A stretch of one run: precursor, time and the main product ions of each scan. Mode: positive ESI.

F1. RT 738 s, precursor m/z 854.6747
854.677 <72%>,
854.665 <90%>,
796.671 <17%>,
796.651 <29%>,
796.643 <49%>,
796.631 <100%>,
796.623 <71%>,
796.615 <59%>,
796.607 <76%>,
796.583 <26%>

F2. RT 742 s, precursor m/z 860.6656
860.666 <100%>,
860.657 <70%>,
802.621 <16%>,
341.337 <5%>

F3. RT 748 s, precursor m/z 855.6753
855.687 <47%>,
855.675 <90%>,
855.667 <74%>,
797.638 <60%>,
797.618 <100%>,
797.606 <53%>,
797.586 <20%>

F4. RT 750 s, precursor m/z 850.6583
850.667 <90%>,
850.654 <100%>,
790.513 <54%>,
790.505 <54%>,
790.489 <70%>

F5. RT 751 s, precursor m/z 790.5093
790.513 <100%>,
790.501 <83%>,
752.561 <21%>,
752.542 <17%>,
732.583 <8%>

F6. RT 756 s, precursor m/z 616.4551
616.461 <100%>,
616.454 <61%>,
585.775 <20%>,
575.365 <20%>,
556.419 <20%>,
556.186 <20%>,
554.119 <20%>,
449.850 <20%>,
441.281 <20%>,
432.804 <20%>,
362.227 <20%>,
88.110 <20%>

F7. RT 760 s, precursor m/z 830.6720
830.681 <89%>,
830.673 <100%>,
773.591 <11%>,
772.660 <17%>,
772.644 <33%>,
772.625 <49%>,
772.613 <60%>,
772.601 <22%>,
772.586 <17%>

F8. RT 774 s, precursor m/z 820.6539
820.657 <100%>,
820.649 <82%>,
762.639 <14%>,
762.627 <35%>,
762.600 <77%>,
762.592 <91%>,
762.584 <56%>,
762.573 <45%>,
762.565 <21%>

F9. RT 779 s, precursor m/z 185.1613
185.163 <100%>,
185.159 <50%>,
141.976 <12%>,
139.109 <12%>,
126.091 <12%>,
125.065 <12%>,
125.033 <12%>,
81.041 <12%>

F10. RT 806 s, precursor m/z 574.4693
574.475 <95%>,
574.468 <100%>,
557.420 <15%>,
487.075 <5%>,
296.181 <5%>,
59.069 <10%>,
59.061 <10%>

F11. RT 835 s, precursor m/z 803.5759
803.585 <88%>,
803.577 <88%>,
803.569 <100%>,
641.620 <19%>

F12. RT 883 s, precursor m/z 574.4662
574.461 <100%>,
557.437 <10%>,
413.266 <10%>,
60.069 <10%>,
59.064 <20%>,
59.060 <15%>

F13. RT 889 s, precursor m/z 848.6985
848.918 <5%>,
848.853 <9%>,
848.778 <14%>,
848.762 <23%>,
848.750 <28%>,
848.733 <28%>,
848.717 <62%>,
848.696 <76%>,
848.684 <87%>,
848.676 <100%>,
848.667 <62%>,
848.634 <19%>,
848.569 <10%>,
848.503 <14%>

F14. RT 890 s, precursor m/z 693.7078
693.708 <100%>,
693.701 <84%>,
691.551 <10%>,
301.136 <10%>

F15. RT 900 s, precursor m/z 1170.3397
1170.703 <7%>,
1170.621 <7%>,
1170.505 <7%>,
1170.437 <7%>,
1170.408 <11%>,
1170.384 <36%>,
1170.355 <65%>,
1170.345 <100%>,
1170.331 <82%>,
1170.316 <70%>,
1170.306 <73%>,
1170.287 <33%>,
1170.277 <14%>,
1170.268 <7%>

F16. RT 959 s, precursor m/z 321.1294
321.128 <100%>,
262.971 <10%>,
59.062 <5%>

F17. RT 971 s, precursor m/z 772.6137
772.625 <72%>,
772.617 <100%>,
292.197 <7%>

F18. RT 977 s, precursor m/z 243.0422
243.043 <68%>,
243.039 <64%>,
184.990 <24%>,
183.975 <16%>,
183.026 <48%>,
183.022 <100%>,
183.018 <76%>,
182.993 <12%>,
165.990 <12%>,
141.997 <36%>,
141.992 <20%>,
124.967 <8%>

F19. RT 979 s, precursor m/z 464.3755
464.380 <30%>,
464.374 <45%>,
447.122 <50%>,
447.116 <100%>,
447.107 <55%>,
447.098 <30%>,
431.084 <30%>,
223.063 <20%>,
74.101 <20%>,
74.096 <30%>

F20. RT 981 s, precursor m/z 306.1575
306.158 <100%>,
220.979 <5%>,
97.065 <5%>,
73.029 <5%>

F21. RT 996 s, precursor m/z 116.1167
74.099 <100%>,
72.082 <6%>

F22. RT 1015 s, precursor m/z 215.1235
215.127 <100%>,
173.133 <20%>,
156.953 <50%>,
156.948 <50%>,
156.940 <20%>,
115.923 <20%>,
101.111 <10%>,
98.971 <10%>,
97.005 <10%>,
59.072 <30%>,
59.066 <50%>

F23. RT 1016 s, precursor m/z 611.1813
611.182 <100%>,
87.029 <4%>

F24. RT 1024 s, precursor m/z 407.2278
407.226 <100%>,
349.200 <15%>,
349.145 <15%>,
347.199 <15%>,
179.028 <21%>,
59.063 <21%>

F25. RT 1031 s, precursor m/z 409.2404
392.292 <100%>,
365.020 <100%>,
351.163 <100%>

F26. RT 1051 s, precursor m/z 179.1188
179.119 <37%>,
162.002 <42%>,
161.999 <31%>,
138.006 <47%>,
138.000 <100%>,
137.996 <47%>,
120.984 <31%>,
120.978 <53%>,
120.975 <63%>

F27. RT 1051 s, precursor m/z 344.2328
344.238 <52%>,
344.232 <72%>,
327.205 <66%>,
327.200 <100%>,
327.195 <72%>,
327.087 <24%>,
327.080 <38%>,
327.072 <34%>,
327.016 <14%>,
250.994 <9%>,
133.083 <14%>

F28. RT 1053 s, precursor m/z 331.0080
331.008 <100%>,
271.255 <15%>,
254.990 <26%>,
253.004 <26%>,
252.993 <48%>,
176.988 <31%>,
174.992 <15%>,
98.982 <26%>,
59.059 <15%>

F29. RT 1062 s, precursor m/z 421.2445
421.330 <27%>,
421.324 <31%>,
421.310 <31%>,
421.301 <22%>,
421.258 <100%>,
421.249 <87%>,
421.243 <69%>,
421.237 <73%>,
421.226 <44%>,
421.211 <27%>,
421.194 <36%>,
421.003 <22%>,
420.985 <31%>,
420.968 <40%>

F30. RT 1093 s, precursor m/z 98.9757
98.976 <100%>,
98.973 <83%>,
96.999 <11%>,
58.071 <16%>,
58.066 <27%>,
54.992 <22%>,
54.987 <27%>

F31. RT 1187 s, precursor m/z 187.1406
169.964 <38%>,
145.933 <38%>,
145.095 <77%>,
127.955 <38%>,
127.089 <38%>,
104.989 <38%>,
88.026 <100%>,
88.023 <77%>,
88.018 <77%>

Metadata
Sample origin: Homo sapiens
Preparation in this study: Plasma lipid extraction; UPLC (ACQUITY H-Class) coupled to TripleTOF 5600 mass spectrometer.
Clinical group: cervical intraepithelial neoplasia grade 1
Material: plasma
Data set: Comparable plasma lipid changes in patients with high-grade cervical intraepithelial neoplasia and patients with cervical cancer
MassIVE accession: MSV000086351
